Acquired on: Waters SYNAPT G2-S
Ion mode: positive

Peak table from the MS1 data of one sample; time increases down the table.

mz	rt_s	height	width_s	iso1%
193.930	827	6.6e2	25	-
179.063	827	5.9e2	12	-
134.448	831	3.3e2	61	-
216.933	831	3.1e2	45	-
142.966	835	2.4e3	48	-
258.885	835	1.9e3	35	-
217.859	835	1.7e3	32	-
135.992	835	1.5e3	52	-
269.911	835	1.2e3	20	-
114.963	835	1.0e3	49	-
247.893	835	1.0e3	53	-
192.920	835	7.3e2	28	-
173.870	835	7.1e2	23	-
219.895	835	6.7e2	48	-
260.862	835	5.0e2	48	-
357.842	835	4.5e2	49	-
260.888	835	3.7e2	48	-
265.864	835	2.3e2	33	-
223.906	840	1.5e3	60	-
219.931	840	9.3e2	20	-
303.882	840	8.7e2	40	-
295.835	840	7.1e2	25	-
206.948	840	6.7e2	32	-
131.966	840	5.4e2	28	-
145.929	840	5.2e2	40	-
171.419	840	4.8e2	33	-
310.937	840	3.8e2	36	-
229.884	840	3.6e2	20	-
228.886	840	3.3e2	36	-
189.935	840	3.2e2	53	-
183.921	840	3.0e2	28	-
262.857	843	2.2e3	45	-
218.867	843	1.2e3	64	-
188.937	843	1.1e3	44	-
172.862	843	8.9e2	65	-
151.944	843	5.6e2	40	-
149.955	843	4.1e2	33	-
160.950	843	3.9e2	28	-
408.786	843	3.4e2	44	-
291.867	843	3.1e2	36	-
210.937	843	2.9e2	48	-
311.840	843	2.3e2	16	-
231.959	843	2.2e2	20	-
307.859	848	1.8e3	53	-
124.956	848	1.3e3	43	-
192.930	848	1.3e3	45	-
411.754	848	9.2e2	36	-
385.834	848	6.6e2	60	-
187.405	848	5.5e2	28	-
398.768	848	5.5e2	28	-
132.954	848	5.0e2	41	-
392.811	848	4.6e2	23	-
231.889	848	3.8e2	20	-
431.750	848	3.6e2	36	-
414.741	848	3.5e2	51	-
232.869	848	3.2e2	25	-
172.923	848	2.1e2	41	-
309.840	851	1.4e3	64	-
237.938	851	7.1e2	32	-
251.902	851	6.7e2	25	-
210.926	851	5.5e2	25	-
210.408	851	4.4e2	36	-
240.391	851	4.2e2	32	-
278.846	851	4.1e2	32	-
355.801	851	2.9e2	44	-
252.874	851	2.3e2	36	-
296.353	851	1.9e2	28	-
173.930	855	7.9e2	53	-
219.928	855	5.7e2	28	-
380.842	855	4.6e2	36	-
173.869	855	4.4e2	48	-
280.866	855	3.4e2	32	-
371.817	855	2.7e2	23	-
107.950	855	2.5e2	35	-
232.864	855	2.4e2	33	-
144.866	855	1.8e2	33	-
419.786	859	6.4e2	43	-
287.917	859	5.9e2	49	-
459.740	859	5.5e2	60	-
383.840	859	5.2e2	41	-
370.810	859	4.1e2	44	-
389.815	859	3.6e2	40	-
337.842	859	3.1e2	43	-
259.890	859	3.0e2	28	-
282.219	859	2.9e2	40	-
404.786	859	2.5e2	28	-
140.960	859	2.3e2	28	-
209.411	859	2.0e2	36	-
341.811	863	7.2e2	60	-
384.832	863	4.1e2	35	-
124.976	863	3.6e2	51	-
276.885	868	3.9e2	36	-
324.861	868	2.5e2	31	-
219.936	871	3.3e2	16	-
253.849	876	3.5e2	40	-
228.884	876	3.2e2	20	-
285.818	876	2.8e2	33	-
178.910	876	2.7e2	20	-
251.907	879	5.7e2	23	-
158.002	883	2.1e2	36	-
